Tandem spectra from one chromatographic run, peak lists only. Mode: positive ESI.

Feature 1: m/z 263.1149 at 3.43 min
261.1095 100
263.1153 24
139.0723 1

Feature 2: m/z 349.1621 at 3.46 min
349.1619 100
347.1482 37
347.1903 26
333.1952 13
293.2100 9
233.0775 9
172.1119 9
332.2220 8
331.1841 8
181.0383 7
165.0892 6
267.1151 6
118.0727 5
127.0716 5
151.1511 5
81.0678 5
151.0788 5
347.1145 5
95.0789 5
113.0558 5
141.0950 5
244.0806 5

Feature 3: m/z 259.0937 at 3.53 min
259.0936 100
123.0408 1

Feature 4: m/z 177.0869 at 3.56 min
177.0889 100
130.0720 10
114.9833 10
153.0620 10
156.0768 9
159.1156 9
107.0850 8
107.0312 7
151.0243 5

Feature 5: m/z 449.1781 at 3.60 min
449.1791 100
447.2365 12
447.2686 11
447.1983 8
429.2516 6
241.1414 6
227.1271 4
149.0557 4
133.0604 4
189.1164 3
185.1154 2
411.2397 2
291.1227 2
334.0982 2
245.1370 2
431.2790 2
307.1447 2
312.1675 2
246.1368 2
229.0626 2
350.1611 2
191.1010 2

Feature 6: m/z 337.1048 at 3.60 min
337.1054 100
335.1822 10
335.2191 2
171.1095 1
276.0995 1
163.0735 1
335.1474 1
217.0412 1
228.1307 1
149.0409 1
255.1015 1
178.0903 1
207.0591 1
272.1649 1
316.2793 1
221.1193 1
256.2119 1
319.1837 1
173.0490 1
272.1062 1
303.1251 1
149.0629 1

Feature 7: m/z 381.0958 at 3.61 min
381.0951 100
233.0788 41
379.2126 13
379.1713 11
379.2480 10
149.0941 6
234.0802 5
330.2103 4
291.1580 4
365.2322 4
321.1331 4
295.1541 4
167.1456 4
135.1166 3
152.1132 3
309.1700 3
169.0874 3
241.1606 3
249.1525 3
269.0161 3
275.2067 3
363.2496 3

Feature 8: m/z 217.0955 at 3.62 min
217.0994 100
215.0192 14
195.0536 11
197.0117 11
184.0961 8
175.0928 8
207.1082 8
163.0919 7
151.9276 6
194.1036 6
143.0743 6
208.0822 6
161.0302 5
179.0096 5
193.0915 5
195.1363 4
213.0571 4

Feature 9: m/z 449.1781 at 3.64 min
449.1788 100
149.0569 54
149.0204 18
447.2341 10
89.0548 8
150.0603 7
193.0844 7
229.0659 6
105.0288 5
237.0753 4
333.0921 4
194.0923 3
433.2585 3
447.2762 3
163.0711 3
281.1011 2
150.0228 2
351.2085 2
193.1225 2
333.2050 2
341.1111 2
447.3292 2

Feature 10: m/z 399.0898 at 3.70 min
270.0781 100
379.2495 82
313.0161 60
156.0101 56
280.1971 43
115.0707 42
171.1012 41
399.0934 38
227.1242 37
209.1111 35
323.2726 31
201.1290 30
345.2426 27
211.1515 26
219.1191 26
285.7587 26
249.1049 25
379.3109 24
149.0926 23
225.0860 23
250.1474 23
263.2029 23

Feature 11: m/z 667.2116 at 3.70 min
609.2510 100
353.0972 62
337.1066 43
227.1405 36
665.3156 28
610.2548 25
549.2297 22
664.3655 22
665.4315 20
354.1050 19
169.0902 17
429.1889 17
338.1099 17
664.6541 16
664.3106 16
337.1649 15
665.3828 15
664.4501 13
353.1972 13
653.3239 12
385.7196 12
145.1017 11

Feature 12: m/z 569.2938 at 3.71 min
569.2935 100
567.3138 22
566.3724 20
567.3642 16
567.2467 8
549.2983 5
153.0899 5
309.1754 5
245.1422 4
409.2183 4
566.3295 4
227.1266 4
244.1604 4
352.1818 4
365.1718 4
567.1877 4
553.3369 4
181.1125 3
397.2143 3
143.0888 3
470.2915 3
276.1341 3

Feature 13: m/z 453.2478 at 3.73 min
453.2448 100
451.2713 21
451.2355 8
182.0496 4
283.1496 4
266.1433 3
156.0076 3
149.0593 3
282.1374 3
301.0402 3
161.1303 3
227.1288 2
254.0853 2
155.0758 2
351.2337 2
143.1036 2
218.9999 2
228.1044 2
340.2210 2
435.2918 2
163.1134 2
374.1750 2

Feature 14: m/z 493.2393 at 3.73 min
493.2388 100
491.2622 30
491.3039 10
491.3503 7
490.2769 6
342.1091 6
413.2579 5
391.2089 5
295.1498 4
167.1057 4
149.0582 4
375.1939 4
105.0294 4
473.2741 4
193.1713 3
268.1609 3
287.1988 3
203.1508 3
233.1521 3
351.0843 3
215.1485 3
298.1345 3

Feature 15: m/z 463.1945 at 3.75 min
463.1938 100
461.2777 5
461.2140 3
347.1083 2
460.2511 2
314.2785 2
227.1291 2
241.1460 2
445.2683 2
262.1937 2
265.1424 2
181.1217 2
217.2042 2
253.0897 1
330.2091 1
206.1234 1
233.0572 1
264.1757 1
395.2639 1
247.0975 1
277.0819 1
333.2071 1

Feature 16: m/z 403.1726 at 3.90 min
403.1759 100
401.2513 18
123.1133 10
195.1363 10
272.1270 10
392.2494 8
393.0179 7
193.1539 7
334.6575 7
119.0916 7
329.1615 7
109.0953 7
384.2401 7
107.0708 6
178.0454 6
279.2193 6
387.2365 6
401.2833 6
183.0974 6
317.2109 6
395.2227 6
401.1855 6

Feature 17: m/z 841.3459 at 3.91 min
841.3464 100
781.3278 13
782.3255 5
721.2993 4
783.3400 2
279.1755 2
601.2686 1
723.3038 1
722.3110 1
541.2413 1
837.4375 1
339.1956 1
839.4409 1
481.2156 1
838.3533 1
221.1330 1
838.4749 1
493.2750 1
399.2082 1
193.1042 1
335.1921 1
662.2897 1

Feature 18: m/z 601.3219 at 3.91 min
598.3286 100
599.3298 51
227.1268 35
583.3107 31
413.2201 25
117.0875 19
397.2223 15
597.3251 14
410.2202 13
584.3130 12
365.1316 11
414.2203 11
189.1101 10
175.1339 8
233.1729 7
585.3163 6
565.3308 5
599.4388 5
169.0869 5
409.2197 5
415.2391 5
395.2101 4

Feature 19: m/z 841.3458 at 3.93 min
841.3455 100
781.3232 21
782.3281 8
721.3014 6
783.3296 3
661.2869 3
279.1718 2
601.2562 2
722.3119 1
541.2422 1
481.2242 1
339.1987 1
237.1626 1
221.1273 1
839.4724 1
662.2836 1
837.3984 1
497.2538 1
340.2028 1
335.1885 1
439.2603 1
839.4351 1

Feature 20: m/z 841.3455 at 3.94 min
841.3453 100
781.3236 13
721.3009 5
782.3232 4
722.3018 2
783.3445 2
661.2867 1
481.2251 1
340.2021 1
339.1981 1
542.2522 1
601.2669 1
839.4400 1
221.1321 1
723.3138 1
839.3217 1
399.2125 1
541.2433 1
602.2678 1
803.4014 1
662.2822 1
279.1708 1

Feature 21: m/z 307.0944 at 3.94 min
307.0945 100
263.0803 13
221.1068 8
245.0641 8
305.1442 7
95.0792 6
213.2000 6
127.1079 6
292.2068 6
305.2825 6
179.0699 5
91.0478 5
207.1377 4
249.2175 4
205.1248 4
227.1651 4
297.1504 4
83.0463 4
257.0509 4
291.2158 4
175.1072 4
273.1862 4

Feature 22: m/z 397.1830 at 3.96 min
397.1861 100
395.1978 26
199.0920 19
177.0540 16
197.1191 13
198.1323 12
227.1253 10
93.0677 10
123.0755 10
137.0531 10
137.0857 9
189.1100 9
379.2475 8
273.1164 8
389.6593 8
218.0925 8
233.0207 8
379.3206 8
139.0786 7
228.0864 7
97.0956 7
138.0614 7

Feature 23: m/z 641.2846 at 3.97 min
641.2859 100
453.1803 13
471.1905 11
639.3386 9
454.1881 7
227.1289 7
415.1714 6
245.0693 4
337.1100 3
283.1444 3
301.0955 3
223.0589 3
325.1596 2
241.0719 2
361.2422 2
638.3702 2
235.1341 2
455.2223 2
125.0931 2
453.2484 2
454.1502 2
283.0897 2

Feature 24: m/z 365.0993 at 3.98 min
365.1021 100
180.9869 18
363.2179 8
152.9927 6
211.0876 6
295.1932 6
199.0017 5
363.1744 4
162.9775 4
249.1490 3
138.0518 3
192.9993 3
171.0704 3
305.2097 3
233.1091 3
184.0927 3
128.1132 2
235.1352 2
267.1596 2
93.0650 2
155.1028 2
177.0574 2

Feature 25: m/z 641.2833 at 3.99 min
641.2847 100
453.1861 20
639.3274 17
453.2466 14
471.1907 14
625.3370 12
245.0693 11
397.2276 11
209.1185 10
283.1483 9
623.3376 8
429.2300 8
337.0988 7
264.1155 7
620.3112 7
452.2398 7
608.7861 7
638.3182 7
365.1396 7
467.2589 7
227.1230 7
315.1898 6

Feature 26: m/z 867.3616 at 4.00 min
867.3619 100
807.3360 17
808.3467 6
177.0555 3
365.2090 3
747.3087 3
865.4562 3
748.3207 2
437.1950 2
567.2548 2
424.0869 2
169.1028 2
238.1081 2
863.5150 2
449.2674 1
627.2190 1
503.2496 1
864.4149 1
865.5156 1
687.2949 1
425.2318 1
627.2839 1

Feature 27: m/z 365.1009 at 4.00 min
180.9893 100
363.2159 50
363.1789 45
237.0476 38
152.9880 30
149.0556 22
127.0555 21
249.1507 19
255.0657 17
198.9942 16
173.1310 16
308.1863 13
311.1300 13
245.0787 12
318.8932 12
307.1841 12
344.1935 11
347.2083 11
180.1421 11
301.1893 11
210.0881 10
217.1136 10

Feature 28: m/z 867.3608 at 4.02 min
867.3628 100
807.3455 17
747.3149 9
687.2928 5
808.3459 4
809.3474 4
567.2581 3
437.1882 3
864.4450 3
453.1989 3
451.2726 3
365.2107 3
748.3226 3
453.1582 3
828.3370 2
477.2545 2
305.1862 2
863.4337 2
177.0900 2
377.6619 2
263.0908 2
865.4797 2

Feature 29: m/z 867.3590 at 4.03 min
867.3608 100
807.3421 14
808.3431 12
809.3486 5
687.3115 4
748.3259 3
365.2101 3
749.3244 3
747.3167 3
863.3547 3
437.1993 3
863.5045 3
377.2002 3
865.4719 3
865.4243 3
381.1245 2
371.2597 2
507.2275 2
688.3055 2
447.2124 2
635.3398 2
653.3855 2

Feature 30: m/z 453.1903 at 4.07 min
453.1937 100
451.2669 34
451.2261 24
437.3008 13
146.0926 12
159.1140 9
333.6672 9
451.5486 9
247.1287 9
450.4524 9
141.0896 8
149.0617 8
229.1214 8
451.3045 8
197.1502 7
333.1577 7
337.1191 7
334.6693 7
387.2012 7
325.2510 6
450.2902 6
222.2035 6

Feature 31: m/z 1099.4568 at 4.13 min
1099.4537 100
1039.4341 11
1040.4363 4
979.4118 4
859.3618 3
980.4224 3
679.3074 2
859.4082 2
739.3314 2
537.2725 2
425.2641 2
841.0050 1
1041.4296 1
1095.5472 1
680.3259 1
743.3763 1
622.0259 1
778.3630 1
919.4067 1
387.8925 1
197.1399 1
589.2764 1

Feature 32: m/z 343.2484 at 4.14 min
149.0571 100
105.0295 93
283.0261 91
284.0311 19
163.0736 15
238.9991 15
150.0595 14
265.0151 11
343.2478 10
106.0316 9
212.9839 8
285.0268 7
240.0014 7
267.0169 6
220.9889 6
182.9733 5
281.0278 5
194.9723 5
151.0624 4
266.0198 3
213.9821 3
195.0093 3

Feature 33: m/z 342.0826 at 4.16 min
149.0563 100
105.0292 98
283.0268 96
239.0010 18
284.0291 18
342.0835 18
265.0110 17
285.0270 12
150.0604 10
212.9826 9
163.0741 8
281.0301 8
340.1154 8
267.0203 7
257.0081 5
266.0151 5
237.0080 4
150.9819 3
239.9998 3
106.0333 3
220.9928 3
263.0209 3

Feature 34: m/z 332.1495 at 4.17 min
149.0572 100
150.0609 11
105.0291 5
197.0098 2
215.0207 2
267.0521 1
285.0649 1

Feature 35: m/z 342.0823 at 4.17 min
149.0571 100
283.0260 84
105.0291 80
238.9997 17
342.0817 17
284.0291 15
285.0241 10
265.0152 10
150.0587 8
106.0323 8
340.1128 7
212.9836 6
163.0729 6
182.9719 6
267.0215 4
281.0313 4
200.9828 3
267.0006 3
237.0059 2
196.9533 2
151.0674 2
220.9856 2

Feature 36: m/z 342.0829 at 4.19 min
149.0575 100
105.0292 95
283.0264 86
342.0835 20
284.0291 17
238.9989 16
265.0093 14
163.0736 11
150.0611 9
340.1137 9
285.0292 8
200.9847 6
281.0305 6
267.0167 5
106.0319 5
220.9889 4
182.9725 4
237.0002 3
194.9696 3
230.9940 3
257.0058 3
212.9800 2

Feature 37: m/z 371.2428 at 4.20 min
371.2434 100
189.1105 16
149.0585 15
125.0928 13
127.1094 10
171.1017 6
143.0975 4
319.1031 3
227.1257 3
369.3034 2
97.0961 2
263.0862 2
268.2617 2
286.1140 2
172.1095 1
300.1057 1
105.0314 1
201.1472 1
135.0659 1
288.1870 1
295.2263 1
369.2513 1

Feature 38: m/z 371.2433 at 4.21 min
371.2426 100
125.0936 20
127.1094 15
171.0956 10
97.0988 9
149.0562 9
205.0902 8
269.1053 7
123.1115 6
274.3115 6
277.2312 6
201.1510 5
93.0622 5
175.1406 5
319.1088 5
263.2202 5
227.1250 4
292.0521 4
168.0073 4
306.2527 4
109.1002 4
195.0588 4

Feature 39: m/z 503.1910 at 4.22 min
149.0569 100
193.0848 19
337.1276 11
150.0606 9
293.1026 9
105.0286 4
194.0848 4
334.0951 2
501.2909 2
338.1243 2
294.1051 1
163.0741 1

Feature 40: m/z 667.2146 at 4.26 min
337.1053 100
338.1093 21
353.0994 11
339.2505 8
233.0787 4
339.1130 3
337.2346 2
354.1034 2
373.2255 2
650.3802 2
133.0849 1
340.2578 1
665.3593 1
335.2173 1
355.2150 1
391.2408 1
334.2086 1
665.4554 1

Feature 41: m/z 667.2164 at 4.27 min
337.1048 100
338.1076 24
353.0998 13
337.2334 9
233.0782 4
335.2193 4
354.1031 4
665.3620 4
339.1093 4
371.2158 3
665.4218 3
338.2447 3
166.0883 3
665.3082 3
664.3275 3
353.1351 2
373.2361 2
369.1871 2
133.0809 2
351.2108 2
335.1349 2
234.0654 2

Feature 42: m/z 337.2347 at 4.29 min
337.2349 100
335.2210 13

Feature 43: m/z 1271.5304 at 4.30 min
1271.5270 100
1211.5078 8
1212.5109 4
1215.5436 3
1151.4840 2
1213.4852 2
1151.4175 1
1267.5763 1
1152.4885 1
1091.4453 1
1269.5521 1
971.4341 1
491.2973 1
855.4084 1
1055.9316 1
495.2822 1
486.3500 1
149.0694 1
1216.5531 1
259.1441 1
787.3453 1
611.3550 1

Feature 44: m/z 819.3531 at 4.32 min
819.3529 100
759.3345 14
760.3320 10
817.4619 8
699.3149 7
502.2310 5
183.1150 5
815.9765 5
816.4959 5
401.2056 5
337.1123 4
399.2078 4
759.3833 4
700.3328 4
815.5182 4
815.4771 4
265.0991 4
519.2457 4
459.2663 4
227.1513 3
579.2767 3
817.5486 3

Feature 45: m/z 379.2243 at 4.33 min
175.0126 100
249.0879 50
193.0244 22
305.1553 19
323.1638 15
377.2308 15
261.1076 6
363.2370 5
193.1583 5
264.0832 5
359.2178 5
343.2773 4
135.0476 4
306.1658 4
271.7657 4
248.0625 3
304.1638 3
195.0297 3
83.0424 3
189.1637 3
153.0871 3
188.0505 3

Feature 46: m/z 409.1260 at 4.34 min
409.1284 100
407.1476 12
407.2765 10
327.2480 7
407.2416 7
196.1099 5
275.0672 5
388.1822 5
143.0335 5
259.2098 5
127.1070 5
405.1523 5
173.0060 4
133.0987 4
137.0569 4
109.0642 4
406.7208 4
175.1142 4
338.1681 3
378.2602 3
285.2322 3
163.0733 3

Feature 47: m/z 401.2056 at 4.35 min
401.2051 100
399.2193 26
163.0755 12
381.2820 11
399.3054 11
251.1819 10
399.2739 9
377.0082 9
323.1853 9
246.9153 8
366.9853 8
385.2488 8
211.1247 8
301.0736 8
382.2621 8
365.2544 7
149.0532 7
384.3356 7
345.1386 7
205.1248 7
283.2853 7
304.1884 7

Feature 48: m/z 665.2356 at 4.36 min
351.1216 100
337.1050 68
352.1212 24
338.1087 20
663.4226 11
353.1280 4
663.3586 3
333.2029 3
335.1252 2
662.3888 2
349.1961 2
339.1108 2
334.2043 2
337.2317 2
144.0722 1
371.2008 1
504.3604 1
398.1955 1
525.2332 1
661.3998 1
663.2891 1
142.0828 1

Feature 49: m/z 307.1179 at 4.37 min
291.1943 100
165.0888 32
179.1048 13
149.0522 11
233.1461 11
305.2292 10
288.2074 10
206.1410 8
305.1392 8
182.0678 8
171.0988 8
222.1432 8
111.0777 7
157.0328 7
137.0559 7
205.1571 7
213.1508 7
221.1029 7
291.1528 7
189.1642 7
264.2073 7
162.1332 7

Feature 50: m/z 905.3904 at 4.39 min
905.3914 100
845.3683 17
903.4681 6
903.5483 5
901.5063 5
902.5367 4
227.1326 4
867.5537 3
578.7001 3
333.1740 3
583.2664 3
235.1728 3
531.3161 3
640.2676 3
877.9664 3
887.4750 3
903.3513 3
675.0416 3
772.9132 3
445.2688 3
901.4272 3
192.1024 3

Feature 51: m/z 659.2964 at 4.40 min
345.1809 100
337.1049 17
346.1849 17
657.3489 6
657.3918 6
347.1865 5
365.1410 3
656.3661 3
258.1427 3
338.1040 3
289.1101 3
371.2524 2
209.1287 2
239.1358 2
266.1335 2
656.3179 2
335.2278 2
357.1468 2
363.1924 2
383.6953 2
508.2800 2
627.2585 2

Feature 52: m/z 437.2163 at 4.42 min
437.2149 100
435.2748 30
163.0729 15
435.3265 13
183.0308 12
231.1131 10
383.7254 10
153.1254 9
263.2091 9
361.9983 9
163.1136 8
384.7478 8
435.2411 8
143.0809 8
405.1861 8
434.2498 8
122.0308 8
248.2015 8
301.1394 8
157.0448 7
180.1836 7
266.1952 7

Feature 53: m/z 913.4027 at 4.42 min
913.4019 100
853.3886 11
157.0987 10
415.2127 10
909.4876 8
911.5693 6
295.1659 5
893.4420 5
357.1548 5
753.4470 5
909.5580 4
807.5107 4
453.2067 4
793.3546 4
137.0630 4
881.0113 4
111.0836 4
161.0948 4
505.2139 4
634.8333 4
909.3978 4
910.3641 3

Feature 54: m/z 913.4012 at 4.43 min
913.4023 100
853.3751 12
415.2191 8
355.1887 5
397.2121 5
881.0056 5
373.1985 5
910.5576 5
293.2250 5
296.1682 5
880.5334 5
854.3957 5
337.0972 4
357.1490 4
855.3906 4
909.5461 4
336.2432 4
881.5063 4
909.4390 4
291.2037 4
878.5773 4
356.1879 4

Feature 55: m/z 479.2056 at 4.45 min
479.2040 100
163.0753 4
477.3270 4
477.2802 3
89.0562 3
123.0374 3
342.2223 3
126.1037 2
476.2809 2
306.2466 2
459.2884 2
250.1791 2
97.0649 2
155.0935 2
441.3352 2
435.2480 2
127.0769 2
364.7289 2
301.1778 2
401.0861 2
443.3217 2
445.3053 2

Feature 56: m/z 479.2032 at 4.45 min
479.2037 100
477.2833 6
477.3204 3
476.2994 3
476.2746 3
191.1059 2
461.3282 2
163.0702 2
325.1650 2
441.3559 2
463.9264 2
460.2980 2
199.1011 2
197.1227 2
271.2123 2
293.1741 2
417.2591 2
463.3026 2
141.0966 2
317.2082 2
321.2664 2
442.2684 2

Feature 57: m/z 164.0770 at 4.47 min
105.0295 100
164.0761 28
106.0328 14
91.0493 2

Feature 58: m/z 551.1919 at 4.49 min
149.0572 100
193.0844 41
150.0612 9
341.0995 6
194.0881 4
105.0285 3
548.3879 3
385.1291 3
549.3599 2
342.1091 1

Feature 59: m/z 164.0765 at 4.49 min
105.0293 100
164.0762 28
106.0339 6
91.0480 1
146.0647 1

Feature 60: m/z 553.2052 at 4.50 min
553.2048 100
149.0569 46
193.0846 16
551.3211 12
551.5702 7
150.0616 4
551.6406 3
550.3214 3
550.6398 2
177.1105 2
341.1051 2
493.2384 2
550.0563 2
333.0909 1
168.1062 1
221.0797 1
550.9925 1
105.0292 1
194.0875 1
163.0747 1
437.2832 1
550.8105 1

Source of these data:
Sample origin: Homo sapiens
Instrument: maXis
Material: skin
Clinical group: healthy
Title: DrugMetabolism
